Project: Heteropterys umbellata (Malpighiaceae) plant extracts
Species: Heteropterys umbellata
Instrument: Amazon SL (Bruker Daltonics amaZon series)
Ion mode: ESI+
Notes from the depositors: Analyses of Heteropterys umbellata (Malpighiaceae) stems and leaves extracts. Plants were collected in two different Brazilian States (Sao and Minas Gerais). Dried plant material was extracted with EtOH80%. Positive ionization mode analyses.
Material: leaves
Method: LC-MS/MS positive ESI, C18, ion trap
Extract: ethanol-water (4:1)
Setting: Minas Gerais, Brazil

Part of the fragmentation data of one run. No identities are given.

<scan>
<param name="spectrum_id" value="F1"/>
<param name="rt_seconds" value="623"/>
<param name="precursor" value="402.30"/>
<mz_values>367.20 385.20 385.66 386.21</mz_values>
<intensity_values>56 999 103 162</intensity_values>
</scan>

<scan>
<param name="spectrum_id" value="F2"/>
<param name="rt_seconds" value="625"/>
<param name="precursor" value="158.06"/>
<mz_values>95.45 97.37 98.56 99.62 111.43 115.35 117.32 129.20 130.20 139.30 140.24 140.48 141.08 158.12</mz_values>
<intensity_values>25 108 52 63 96 54 27 79 49 356 68 22 124 999</intensity_values>
</scan>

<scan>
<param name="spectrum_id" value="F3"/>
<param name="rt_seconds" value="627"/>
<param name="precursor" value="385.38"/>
<mz_values>133.26 147.18 163.11 177.14 191.08 207.07 221.04 235.10 279.15 283.16 297.09 323.14 339.21 367.20</mz_values>
<intensity_values>745 237 146 633 750 307 213 779 806 168 164 214 401 999</intensity_values>
</scan>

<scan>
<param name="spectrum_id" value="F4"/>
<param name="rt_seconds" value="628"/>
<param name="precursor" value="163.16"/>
<mz_values>145.12 145.57</mz_values>
<intensity_values>999 70</intensity_values>
</scan>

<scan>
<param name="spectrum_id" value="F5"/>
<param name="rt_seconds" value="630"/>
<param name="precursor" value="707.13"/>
<mz_values>277.02 295.04 305.08 323.06 323.48 497.08 515.11</mz_values>
<intensity_values>47 31 47 999 107 123 59</intensity_values>
</scan>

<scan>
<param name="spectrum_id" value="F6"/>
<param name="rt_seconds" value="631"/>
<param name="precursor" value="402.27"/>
<mz_values>366.06 367.23 380.53 381.05 385.21 385.66 386.23</mz_values>
<intensity_values>68 112 81 37 999 101 91</intensity_values>
</scan>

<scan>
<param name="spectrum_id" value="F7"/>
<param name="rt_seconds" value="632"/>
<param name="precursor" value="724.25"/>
<mz_values>295.05 323.09 323.52 497.15 515.07 515.47 533.11 689.02 705.30 707.10 707.47</mz_values>
<intensity_values>50 430 44 106 358 46 113 35 67 999 136</intensity_values>
</scan>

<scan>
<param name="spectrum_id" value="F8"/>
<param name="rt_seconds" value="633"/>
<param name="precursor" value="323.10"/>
<mz_values>249.04 261.05 267.00 277.02 277.46 279.06 279.51 295.04 295.52 305.05 305.49 323.10</mz_values>
<intensity_values>123 182 63 999 95 332 34 755 59 753 75 202</intensity_values>
</scan>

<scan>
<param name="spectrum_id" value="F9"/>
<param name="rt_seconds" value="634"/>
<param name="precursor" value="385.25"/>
<mz_values>113.32 133.28 147.04 177.03 191.02 207.03 219.07 220.99 235.09 251.13 279.10 297.08 339.08 367.20</mz_values>
<intensity_values>121 319 619 307 706 445 198 148 868 201 749 459 263 999</intensity_values>
</scan>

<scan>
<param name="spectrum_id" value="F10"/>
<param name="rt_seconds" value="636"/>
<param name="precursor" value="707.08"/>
<mz_values>323.07 323.52 497.10 515.06</mz_values>
<intensity_values>999 95 155 161</intensity_values>
</scan>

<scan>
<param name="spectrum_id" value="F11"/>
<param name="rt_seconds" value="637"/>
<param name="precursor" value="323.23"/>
<mz_values>249.01 261.06 261.99 266.99 277.08 277.55 279.03 295.07 296.07 305.04 305.55 306.06 323.05 323.57</mz_values>
<intensity_values>21 18 25 17 234 19 69 74 18 236 18 30 999 90</intensity_values>
</scan>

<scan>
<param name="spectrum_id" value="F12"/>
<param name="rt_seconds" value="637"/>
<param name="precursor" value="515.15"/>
<mz_values>323.09 323.53 497.09</mz_values>
<intensity_values>999 111 171</intensity_values>
</scan>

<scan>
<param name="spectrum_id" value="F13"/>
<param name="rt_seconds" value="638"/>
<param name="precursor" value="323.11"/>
<mz_values>249.04 261.05 267.04 277.02 277.51 278.07 279.05 295.05 295.52 296.03 305.05 305.50 306.00 323.02</mz_values>
<intensity_values>115 184 94 999 75 58 285 892 82 45 779 85 37 216</intensity_values>
</scan>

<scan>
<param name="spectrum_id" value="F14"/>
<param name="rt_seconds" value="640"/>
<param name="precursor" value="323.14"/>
<mz_values>249.02 261.03 267.14 277.01 277.49 279.05 295.07 295.57 305.07 305.57 323.09</mz_values>
<intensity_values>156 169 49 999 74 295 747 48 703 52 166</intensity_values>
</scan>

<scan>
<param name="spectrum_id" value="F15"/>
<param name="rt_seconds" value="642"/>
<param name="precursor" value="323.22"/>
<mz_values>181.32 253.32 261.15 266.93 277.03 277.99 279.06 280.17 294.98 296.05 304.99 305.48 306.09 323.08</mz_values>
<intensity_values>13 16 34 24 226 36 21 15 166 24 200 14 31 999</intensity_values>
</scan>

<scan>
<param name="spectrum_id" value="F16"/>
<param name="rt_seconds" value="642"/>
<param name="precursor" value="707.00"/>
<mz_values>294.99 321.10 322.05 323.06 323.55 497.09 513.13 514.07 515.04</mz_values>
<intensity_values>51 171 163 999 77 166 47 178 169</intensity_values>
</scan>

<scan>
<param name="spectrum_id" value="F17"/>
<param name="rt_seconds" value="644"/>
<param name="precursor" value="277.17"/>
<mz_values>203.07 220.95 238.07 248.99 249.45 249.84 276.97 277.45</mz_values>
<intensity_values>99 188 91 999 146 119 583 32</intensity_values>
</scan>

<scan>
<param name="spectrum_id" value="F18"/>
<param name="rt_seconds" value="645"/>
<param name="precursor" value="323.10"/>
<mz_values>249.04 261.06 264.98 267.11 277.02 277.45 279.06 279.98 281.07 295.05 295.53 305.02 305.50 323.03</mz_values>
<intensity_values>123 152 37 72 747 73 393 50 38 999 76 837 63 255</intensity_values>
</scan>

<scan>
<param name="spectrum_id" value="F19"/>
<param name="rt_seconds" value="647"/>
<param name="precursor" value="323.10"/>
<mz_values>233.02 249.09 261.02 267.02 277.02 277.51 279.05 279.44 281.02 295.04 295.49 304.99 305.47 323.03</mz_values>
<intensity_values>46 72 173 83 999 75 291 42 91 672 70 778 56 121</intensity_values>
</scan>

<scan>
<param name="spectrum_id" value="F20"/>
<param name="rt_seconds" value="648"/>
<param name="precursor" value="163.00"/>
<mz_values>107.32 117.18 144.01 145.15 163.10</mz_values>
<intensity_values>15 11 40 34 999</intensity_values>
</scan>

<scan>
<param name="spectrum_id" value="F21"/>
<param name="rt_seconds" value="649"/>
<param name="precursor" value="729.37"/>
<mz_values>518.10 519.09 536.09 537.07 538.12 555.11 556.13 665.17 683.15 684.16 693.18 694.10 711.16 712.14</mz_values>
<intensity_values>71 86 115 375 61 383 62 70 169 72 401 178 999 364</intensity_values>
</scan>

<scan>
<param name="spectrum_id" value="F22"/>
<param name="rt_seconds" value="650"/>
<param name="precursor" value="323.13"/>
<mz_values>232.95 249.04 261.04 267.02 276.97 278.08 279.04 281.01 295.04 295.98 305.02 305.38 305.99 323.04</mz_values>
<intensity_values>24 26 72 32 176 24 22 37 79 29 204 36 49 999</intensity_values>
</scan>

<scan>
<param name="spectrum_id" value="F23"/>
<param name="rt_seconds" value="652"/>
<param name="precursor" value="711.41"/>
<mz_values>363.12 511.16 519.02 520.06 537.10 538.10 555.10 649.10 665.14 666.12 683.19 693.14 694.14 694.60</mz_values>
<intensity_values>45 52 85 64 410 107 54 76 215 63 128 999 311 49</intensity_values>
</scan>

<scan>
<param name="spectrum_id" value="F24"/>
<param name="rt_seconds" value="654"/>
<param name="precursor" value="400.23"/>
<mz_values>300.08 318.11 347.11 348.13 365.07 365.58 366.07</mz_values>
<intensity_values>51 151 229 38 999 97 132</intensity_values>
</scan>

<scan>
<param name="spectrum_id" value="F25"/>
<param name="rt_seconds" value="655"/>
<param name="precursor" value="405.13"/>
<mz_values>244.03 286.03 323.28 329.07 342.07 351.20 358.10 359.02 359.65 369.12 374.95 387.26 388.13 405.05</mz_values>
<intensity_values>193 116 23 32 25 23 594 108 29 30 25 56 61 999</intensity_values>
</scan>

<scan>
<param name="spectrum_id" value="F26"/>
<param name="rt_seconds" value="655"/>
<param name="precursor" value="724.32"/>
<mz_values>295.05 323.06 405.02 487.11 497.11 513.09 514.17 515.09 515.56 689.13 705.57 707.07 707.46</mz_values>
<intensity_values>74 380 35 55 70 48 65 999 83 61 48 564 85</intensity_values>
</scan>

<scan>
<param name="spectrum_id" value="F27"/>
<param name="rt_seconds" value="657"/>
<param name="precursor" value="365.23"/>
<mz_values>181.02 228.02 246.02 300.05 301.06 318.08 318.55 319.11 347.05 348.08</mz_values>
<intensity_values>46 34 247 416 43 999 96 97 342 42</intensity_values>
</scan>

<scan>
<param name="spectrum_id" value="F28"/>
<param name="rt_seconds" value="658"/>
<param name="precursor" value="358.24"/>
<mz_values>197.19 239.17 243.94 244.48 268.07 310.95 340.20</mz_values>
<intensity_values>402 52 999 41 258 353 316</intensity_values>
</scan>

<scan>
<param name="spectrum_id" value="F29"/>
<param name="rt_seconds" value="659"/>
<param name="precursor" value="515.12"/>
<mz_values>295.06 305.04 313.13 323.05 323.54 340.14 341.08 469.10 497.10</mz_values>
<intensity_values>305 46 122 999 77 78 187 42 165</intensity_values>
</scan>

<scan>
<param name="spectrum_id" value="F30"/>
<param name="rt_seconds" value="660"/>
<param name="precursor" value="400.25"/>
<mz_values>127.17 246.06 295.13 300.10 318.06 347.05 365.07 365.56 366.06 381.24</mz_values>
<intensity_values>38 117 71 68 162 207 999 96 117 63</intensity_values>
</scan>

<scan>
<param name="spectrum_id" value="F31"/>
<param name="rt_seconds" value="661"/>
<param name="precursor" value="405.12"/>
<mz_values>231.01 244.05 263.44 286.03 351.21 353.29 358.07 359.00 359.94 382.70 386.08 387.10 388.14 405.10</mz_values>
<intensity_values>56 163 67 79 169 95 278 104 74 51 64 209 75 999</intensity_values>
</scan>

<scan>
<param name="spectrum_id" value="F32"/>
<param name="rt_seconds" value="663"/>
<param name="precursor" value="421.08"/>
<mz_values>283.07 305.95 307.20 348.20 349.20 350.30 362.07 363.19 364.14 372.95 382.32 385.11 403.10 421.22</mz_values>
<intensity_values>105 62 58 64 200 85 59 54 82 69 88 79 142 999</intensity_values>
</scan>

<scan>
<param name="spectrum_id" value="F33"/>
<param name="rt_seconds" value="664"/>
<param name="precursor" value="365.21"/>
<mz_values>180.96 246.02 253.05 300.05 300.50 318.07 318.55 346.13 347.09</mz_values>
<intensity_values>32 271 63 560 50 999 75 36 199</intensity_values>
</scan>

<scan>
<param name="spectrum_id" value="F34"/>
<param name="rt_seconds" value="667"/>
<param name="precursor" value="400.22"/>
<mz_values>127.25 127.67 246.03 246.51 300.07 318.15 347.09 353.01 364.12 365.07 365.57 371.07 381.21 382.01</mz_values>
<intensity_values>527 58 999 77 63 101 185 58 69 858 63 54 131 58</intensity_values>
</scan>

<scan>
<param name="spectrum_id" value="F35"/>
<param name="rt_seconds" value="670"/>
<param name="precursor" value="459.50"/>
<mz_values>131.19 133.29 177.14 221.09 223.10 239.09 265.12 267.08 283.19 309.24 327.28 353.17 371.21 415.22</mz_values>
<intensity_values>121 633 999 760 124 126 413 177 124 419 196 200 557 448</intensity_values>
</scan>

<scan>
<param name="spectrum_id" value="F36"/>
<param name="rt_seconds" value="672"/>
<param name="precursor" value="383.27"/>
<mz_values>287.06 299.05 299.50 300.00</mz_values>
<intensity_values>78 999 115 137</intensity_values>
</scan>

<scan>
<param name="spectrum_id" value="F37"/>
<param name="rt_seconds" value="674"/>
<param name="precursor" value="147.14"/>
<mz_values>119.20 130.23 147.16</mz_values>
<intensity_values>22 15 999</intensity_values>
</scan>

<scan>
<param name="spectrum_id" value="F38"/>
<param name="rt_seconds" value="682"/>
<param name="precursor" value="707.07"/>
<mz_values>295.06 322.06 323.10 323.55 341.05 353.15 355.10 469.15 497.04 514.09 515.10 515.57</mz_values>
<intensity_values>85 39 999 99 197 45 233 34 192 62 771 68</intensity_values>
</scan>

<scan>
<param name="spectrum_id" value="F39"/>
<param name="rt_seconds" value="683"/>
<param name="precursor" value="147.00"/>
<mz_values>59.75 116.94 119.44 128.05 129.15 130.32 144.70 147.11</mz_values>
<intensity_values>27 33 78 97 31 21 53 999</intensity_values>
</scan>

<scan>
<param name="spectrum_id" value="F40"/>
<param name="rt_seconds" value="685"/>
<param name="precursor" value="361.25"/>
<mz_values>163.19 173.07 213.07 215.18 218.97 287.23 301.08 315.95 341.95 343.19 343.90 359.22 361.11 361.61</mz_values>
<intensity_values>27 24 47 32 21 33 27 32 44 140 28 36 999 122</intensity_values>
</scan>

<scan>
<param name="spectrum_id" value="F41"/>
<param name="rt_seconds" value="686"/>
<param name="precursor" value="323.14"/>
<mz_values>149.07 161.08 163.07 163.52 239.09 248.97 267.11 277.02 278.98 295.07 295.56 305.04 305.52 322.99</mz_values>
<intensity_values>106 109 774 95 75 102 153 593 182 999 64 862 68 128</intensity_values>
</scan>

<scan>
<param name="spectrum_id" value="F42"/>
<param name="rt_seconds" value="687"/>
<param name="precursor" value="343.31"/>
<mz_values>120.95 133.19 219.07 263.07 263.55 279.95 325.17</mz_values>
<intensity_values>66 329 520 999 51 253 39</intensity_values>
</scan>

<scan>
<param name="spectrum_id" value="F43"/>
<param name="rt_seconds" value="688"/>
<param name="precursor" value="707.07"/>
<mz_values>231.02 295.07 323.07 323.54 341.07 353.14 355.11 405.07 469.07 497.06 514.23 515.08 515.51</mz_values>
<intensity_values>75 114 985 93 265 64 190 43 42 107 47 999 108</intensity_values>
</scan>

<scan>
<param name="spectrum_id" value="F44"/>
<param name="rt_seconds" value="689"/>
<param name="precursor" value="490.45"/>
<mz_values>191.10 235.11 279.13 367.19 385.18 455.29 473.25 473.71 474.26</mz_values>
<intensity_values>46 32 47 61 35 92 999 104 261</intensity_values>
</scan>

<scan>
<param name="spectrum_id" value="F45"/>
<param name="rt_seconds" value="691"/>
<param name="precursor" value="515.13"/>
<mz_values>163.09 186.97 230.98 295.14 323.07 323.54 341.07 341.53 353.08 355.08 468.09 469.11 497.08</mz_values>
<intensity_values>59 31 96 57 999 80 310 31 82 74 37 131 110</intensity_values>
</scan>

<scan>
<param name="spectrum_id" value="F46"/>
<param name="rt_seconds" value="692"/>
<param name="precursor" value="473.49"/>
<mz_values>177.10 220.95 235.14 251.32 253.07 265.10 279.12 323.17 339.24 367.20 371.29 385.16 411.23 455.15</mz_values>
<intensity_values>654 330 999 326 559 279 999 395 570 310 496 509 302 347</intensity_values>
</scan>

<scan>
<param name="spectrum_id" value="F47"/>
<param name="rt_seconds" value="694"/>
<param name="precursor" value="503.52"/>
<mz_values>175.11 177.07 221.11 223.09 239.15 265.19 267.18 283.10 309.18 327.15 353.28 397.15 415.23 459.28</mz_values>
<intensity_values>225 999 867 173 308 794 169 264 474 432 262 240 997 517</intensity_values>
</scan>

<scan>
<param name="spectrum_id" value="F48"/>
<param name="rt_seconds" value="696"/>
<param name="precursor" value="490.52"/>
<mz_values>176.99 211.12 279.22 323.00 367.20 385.18 393.20 443.23 448.97 455.13 473.25 473.73 474.26 484.45</mz_values>
<intensity_values>56 43 58 56 47 60 46 43 45 154 999 110 186 79</intensity_values>
</scan>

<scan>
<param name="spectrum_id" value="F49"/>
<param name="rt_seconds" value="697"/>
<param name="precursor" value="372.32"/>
<mz_values>133.25 163.23 177.08 327.17 337.18 353.32 355.20 355.62 356.14 372.20</mz_values>
<intensity_values>84 38 60 309 86 47 999 100 48 64</intensity_values>
</scan>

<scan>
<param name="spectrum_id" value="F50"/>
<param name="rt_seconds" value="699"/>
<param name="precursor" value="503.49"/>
<mz_values>164.09 175.07 177.12 219.07 223.11 265.17 318.95 339.07 371.20 386.82 397.20 415.27 441.39 459.20</mz_values>
<intensity_values>162 191 999 183 192 376 140 222 152 146 229 559 227 308</intensity_values>
</scan>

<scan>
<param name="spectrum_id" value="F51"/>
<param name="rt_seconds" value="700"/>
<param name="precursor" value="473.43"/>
<mz_values>235.14 239.20 252.82 278.90 283.20 318.95 356.95 367.11 368.20 411.10 427.39 429.07 435.95 455.19</mz_values>
<intensity_values>674 268 384 428 293 289 321 460 412 999 453 393 412 932</intensity_values>
</scan>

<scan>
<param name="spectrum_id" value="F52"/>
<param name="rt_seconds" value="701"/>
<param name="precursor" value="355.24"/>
<mz_values>133.13 163.00 175.01 177.11 221.09 239.05 249.07 265.12 279.12 309.09 327.19 327.57 335.96 337.24</mz_values>
<intensity_values>302 84 108 124 84 170 62 168 149 172 999 189 63 105</intensity_values>
</scan>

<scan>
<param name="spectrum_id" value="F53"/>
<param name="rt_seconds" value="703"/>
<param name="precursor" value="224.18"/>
<mz_values>149.10 163.00 165.11 166.02 167.21 179.14 188.14 195.09 201.14 205.07 206.13 214.95 224.09 224.54</mz_values>
<intensity_values>11 7 33 7 8 8 6 19 6 11 8 6 999 105</intensity_values>
</scan>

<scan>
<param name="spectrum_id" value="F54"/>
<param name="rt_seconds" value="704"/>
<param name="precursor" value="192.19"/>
<mz_values>133.17 163.15 173.13 192.14 192.57</mz_values>
<intensity_values>21 16 16 999 104</intensity_values>
</scan>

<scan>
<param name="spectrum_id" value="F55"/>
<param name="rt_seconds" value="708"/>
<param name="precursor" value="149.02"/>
<mz_values>121.32 130.22 130.63 131.18 132.06 149.13</mz_values>
<intensity_values>12 40 11 48 11 999</intensity_values>
</scan>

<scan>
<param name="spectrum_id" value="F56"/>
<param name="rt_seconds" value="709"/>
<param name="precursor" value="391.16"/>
<mz_values>179.05 197.04 198.98 215.02 215.44 217.10 319.15 345.03 347.17 353.95 373.16 373.58 374.23 391.12</mz_values>
<intensity_values>104 275 398 978 105 148 91 222 131 99 623 82 85 999</intensity_values>
</scan>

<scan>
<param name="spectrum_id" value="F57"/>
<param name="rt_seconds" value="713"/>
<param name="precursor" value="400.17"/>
<mz_values>127.24 145.15 246.04 263.12 264.06 264.51 265.06 281.07</mz_values>
<intensity_values>42 31 158 67 999 94 33 216</intensity_values>
</scan>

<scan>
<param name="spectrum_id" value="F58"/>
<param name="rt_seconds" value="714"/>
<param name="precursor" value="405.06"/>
<mz_values>254.97 286.05 286.49 287.02</mz_values>
<intensity_values>86 999 102 124</intensity_values>
</scan>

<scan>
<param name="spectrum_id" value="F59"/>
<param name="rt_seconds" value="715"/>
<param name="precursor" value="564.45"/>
<mz_values>177.14 221.09 265.07 309.19 353.29 397.17 503.37 547.37 547.84 548.34</mz_values>
<intensity_values>53 32 37 46 53 37 37 999 107 186</intensity_values>
</scan>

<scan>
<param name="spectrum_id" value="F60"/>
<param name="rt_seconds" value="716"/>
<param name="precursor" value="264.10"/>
<mz_values>97.45 108.40 109.23 127.23 127.67 145.13 186.06 197.82 199.02 217.05 226.95 245.01 246.01 246.47</mz_values>
<intensity_values>83 133 131 630 66 231 56 47 42 168 43 183 999 77</intensity_values>
</scan>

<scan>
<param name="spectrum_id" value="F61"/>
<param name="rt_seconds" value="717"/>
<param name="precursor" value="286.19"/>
<mz_values>142.32 197.07 197.58 219.82 238.94 254.99 255.49 268.07</mz_values>
<intensity_values>147 658 35 150 82 999 76 107</intensity_values>
</scan>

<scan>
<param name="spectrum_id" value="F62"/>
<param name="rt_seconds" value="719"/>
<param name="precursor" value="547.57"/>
<mz_values>177.08 178.12 221.08 265.17 267.32 309.19 311.19 353.25 355.20 397.18 415.32 459.18 485.33 503.38</mz_values>
<intensity_values>999 219 991 953 600 330 201 376 241 606 319 712 380 754</intensity_values>
</scan>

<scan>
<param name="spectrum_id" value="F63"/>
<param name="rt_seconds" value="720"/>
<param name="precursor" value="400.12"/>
<mz_values>127.24 145.19 227.03 227.95 245.00 246.01 263.07 264.04 281.08 281.56 371.19 380.95 382.12 383.23</mz_values>
<intensity_values>138 66 128 66 232 197 999 329 814 65 51 49 45 63</intensity_values>
</scan>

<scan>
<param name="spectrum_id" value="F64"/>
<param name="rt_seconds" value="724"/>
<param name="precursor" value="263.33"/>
<mz_values>80.63 97.57 107.80 108.37 108.81 126.31 127.18 145.13 198.97 227.05 227.67 245.07 245.48 246.04</mz_values>
<intensity_values>50 49 50 484 44 308 141 82 143 534 66 999 162 171</intensity_values>
</scan>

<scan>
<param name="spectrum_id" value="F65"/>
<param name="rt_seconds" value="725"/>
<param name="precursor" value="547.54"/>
<mz_values>175.07 176.93 265.20 327.22 349.07 391.70 397.20 416.32 441.21 459.22 460.20 503.32 528.07 529.11</mz_values>
<intensity_values>188 999 155 546 216 229 516 281 340 488 371 609 195 285</intensity_values>
</scan>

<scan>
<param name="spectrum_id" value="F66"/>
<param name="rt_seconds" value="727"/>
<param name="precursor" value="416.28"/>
<mz_values>205.06 371.23 381.19 399.25 399.66 400.17</mz_values>
<intensity_values>51 209 50 999 137 62</intensity_values>
</scan>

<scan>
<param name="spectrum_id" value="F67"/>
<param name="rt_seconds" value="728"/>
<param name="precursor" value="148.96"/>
<mz_values>120.32 130.16 131.16 149.12</mz_values>
<intensity_values>11 19 21 999</intensity_values>
</scan>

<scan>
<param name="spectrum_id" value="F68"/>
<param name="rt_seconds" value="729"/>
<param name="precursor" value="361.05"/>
<mz_values>172.08 181.14 187.09 197.00 213.07 215.03 254.98 287.11 307.12 313.07 315.19 324.96 343.06 361.10</mz_values>
<intensity_values>29 18 18 27 21 83 31 26 38 35 25 18 241 999</intensity_values>
</scan>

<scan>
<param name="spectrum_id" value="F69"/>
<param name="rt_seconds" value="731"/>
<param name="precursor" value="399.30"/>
<mz_values>133.22 177.13 187.06 205.10 221.13 231.17 249.17 265.13 283.17 293.15 353.21 371.25 371.68 381.15</mz_values>
<intensity_values>180 357 97 247 136 45 119 80 401 196 69 999 141 196</intensity_values>
</scan>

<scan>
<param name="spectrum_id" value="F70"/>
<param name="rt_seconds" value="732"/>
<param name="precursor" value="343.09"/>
<mz_values>131.32 139.32 175.19 196.82 207.07 297.95 302.07 307.20 314.95 315.41</mz_values>
<intensity_values>193 448 192 565 175 397 273 536 999 58</intensity_values>
</scan>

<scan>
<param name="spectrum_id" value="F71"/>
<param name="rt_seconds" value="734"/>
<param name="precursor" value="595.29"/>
<mz_values>287.07 288.07 449.09 449.54 450.14</mz_values>
<intensity_values>298 49 999 100 90</intensity_values>
</scan>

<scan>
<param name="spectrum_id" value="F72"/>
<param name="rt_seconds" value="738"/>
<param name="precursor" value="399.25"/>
<mz_values>133.30 161.08 177.17 204.99 207.07 249.17 275.32 283.20 285.32 293.20 353.19 371.29 379.99 381.23</mz_values>
<intensity_values>220 171 384 128 86 120 168 171 134 93 269 999 114 213</intensity_values>
</scan>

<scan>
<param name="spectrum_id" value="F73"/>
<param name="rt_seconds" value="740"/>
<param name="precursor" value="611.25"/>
<mz_values>303.04 303.48 317.09 317.54 355.04 465.08 479.13 592.19</mz_values>
<intensity_values>999 99 745 76 73 225 61 32</intensity_values>
</scan>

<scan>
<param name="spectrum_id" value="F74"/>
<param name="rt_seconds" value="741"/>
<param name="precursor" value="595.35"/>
<mz_values>287.09 288.11 383.18 441.97 449.13 449.57 450.07 496.05 504.20 537.01 559.09 567.07 576.09 577.08</mz_values>
<intensity_values>169 68 41 39 999 97 104 33 40 38 49 50 45 51</intensity_values>
</scan>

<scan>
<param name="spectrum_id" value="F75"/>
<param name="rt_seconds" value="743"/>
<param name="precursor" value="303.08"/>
<mz_values>165.45 213.20 229.19 256.94 302.96 303.39</mz_values>
<intensity_values>60 92 119 40 999 103</intensity_values>
</scan>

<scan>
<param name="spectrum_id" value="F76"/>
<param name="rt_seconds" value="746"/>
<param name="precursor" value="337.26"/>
<mz_values>99.54 133.19 133.67 143.30 163.15 186.77 187.06 206.65 230.20 251.19 293.25 294.20 295.32 319.20</mz_values>
<intensity_values>86 999 53 221 915 868 167 482 442 135 260 282 724 725</intensity_values>
</scan>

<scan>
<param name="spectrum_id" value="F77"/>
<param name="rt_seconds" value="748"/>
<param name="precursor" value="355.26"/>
<mz_values>99.45 125.19 133.24 149.45 223.19 231.15 249.07 267.19 282.94 295.16 320.19 332.70 337.17 355.15</mz_values>
<intensity_values>211 297 596 181 166 705 231 554 193 229 178 170 999 593</intensity_values>
</scan>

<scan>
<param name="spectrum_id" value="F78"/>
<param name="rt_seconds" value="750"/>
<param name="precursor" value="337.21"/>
<mz_values>132.83 133.32 231.19</mz_values>
<intensity_values>999 246 82</intensity_values>
</scan>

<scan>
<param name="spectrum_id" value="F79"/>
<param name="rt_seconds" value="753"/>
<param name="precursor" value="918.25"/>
<mz_values>678.09 702.17 708.07 732.03 738.10 780.12 781.13 798.09 798.48 799.08 828.08 882.11 883.22 900.14</mz_values>
<intensity_values>219 126 136 199 154 265 151 999 152 181 179 284 173 458</intensity_values>
</scan>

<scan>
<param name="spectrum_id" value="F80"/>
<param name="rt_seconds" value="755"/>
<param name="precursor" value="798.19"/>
<mz_values>366.95 377.95 636.04 637.20 650.20 660.95 662.08 678.06 679.07 702.02 708.12 762.07 780.06 780.98</mz_values>
<intensity_values>107 60 268 62 69 75 88 513 134 166 224 150 999 228</intensity_values>
</scan>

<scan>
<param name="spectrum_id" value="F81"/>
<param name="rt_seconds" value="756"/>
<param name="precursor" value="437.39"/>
<mz_values>292.07 305.10 305.58 306.07 348.20 377.05 389.04 401.12 418.82 437.07</mz_values>
<intensity_values>171 999 67 420 88 101 110 407 88 320</intensity_values>
</scan>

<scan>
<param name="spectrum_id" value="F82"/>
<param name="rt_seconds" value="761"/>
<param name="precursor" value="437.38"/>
<mz_values>188.07 286.94 304.93 305.31 389.04 389.54 418.94 420.07 436.99 437.43</mz_values>
<intensity_values>312 130 999 119 667 35 37 174 757 56</intensity_values>
</scan>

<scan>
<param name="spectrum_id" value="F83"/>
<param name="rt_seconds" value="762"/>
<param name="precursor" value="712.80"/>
<mz_values>369.07 411.29 528.20 550.60 551.04 608.20 614.17 615.45 655.07 666.80 675.20 675.93 693.71 695.22</mz_values>
<intensity_values>518 481 604 999 404 696 674 725 544 424 363 704 573 322</intensity_values>
</scan>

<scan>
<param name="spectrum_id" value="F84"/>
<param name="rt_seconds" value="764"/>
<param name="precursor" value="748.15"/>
<mz_values>255.07 366.07 431.07 441.20 449.10 487.16 567.07 657.96 667.10 711.02 711.95 720.83 729.23 729.63</mz_values>
<intensity_values>299 285 463 272 251 999 267 261 463 647 637 343 792 275</intensity_values>
</scan>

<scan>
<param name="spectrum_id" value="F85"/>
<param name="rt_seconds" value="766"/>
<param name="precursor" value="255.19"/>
<mz_values>98.57 113.43 153.32 157.07 183.07 185.07 186.19 199.32 203.94 212.07 227.37 240.18 240.62 255.32</mz_values>
<intensity_values>351 92 79 242 175 238 55 304 188 240 118 999 81 282</intensity_values>
</scan>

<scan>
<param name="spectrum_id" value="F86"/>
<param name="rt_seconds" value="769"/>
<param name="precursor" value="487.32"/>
<mz_values>185.07 185.53 186.06 258.07 302.97 324.02 325.03 325.48 326.04 459.17 487.10 487.54</mz_values>
<intensity_values>999 93 37 39 44 40 839 73 80 59 952 95</intensity_values>
</scan>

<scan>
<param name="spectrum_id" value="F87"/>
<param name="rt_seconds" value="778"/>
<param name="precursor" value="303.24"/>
<mz_values>189.96 208.95 228.95 243.07 244.07 249.70 255.06 259.07 280.01 280.93 285.09 286.03 303.04 303.57</mz_values>
<intensity_values>14 16 11 12 15 14 17 12 18 26 83 12 999 74</intensity_values>
</scan>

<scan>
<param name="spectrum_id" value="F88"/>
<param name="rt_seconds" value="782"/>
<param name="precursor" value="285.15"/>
<mz_values>195.94 224.82 226.95 232.95 233.43 251.07 251.56 269.19</mz_values>
<intensity_values>630 702 268 708 35 999 38 127</intensity_values>
</scan>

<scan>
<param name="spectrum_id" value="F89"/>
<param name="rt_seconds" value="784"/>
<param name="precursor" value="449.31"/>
<mz_values>287.09 288.06 353.06 383.12 395.08 431.13 449.10</mz_values>
<intensity_values>999 189 43 80 45 157 37</intensity_values>
</scan>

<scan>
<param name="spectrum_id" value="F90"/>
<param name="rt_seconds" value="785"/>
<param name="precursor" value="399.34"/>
<mz_values>131.25 133.29 143.19 151.21 177.08 187.14 205.10 231.11 249.12 293.23 311.19 337.21 355.30 381.27</mz_values>
<intensity_values>150 999 211 264 179 145 140 648 401 443 200 360 205 681</intensity_values>
</scan>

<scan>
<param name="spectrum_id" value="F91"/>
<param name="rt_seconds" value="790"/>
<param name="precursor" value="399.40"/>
<mz_values>133.21 143.20 151.20 177.13 187.10 195.15 205.12 231.13 249.16 293.15 311.23 380.16 381.30 399.25</mz_values>
<intensity_values>999 331 290 454 567 358 269 625 529 840 406 297 616 414</intensity_values>
</scan>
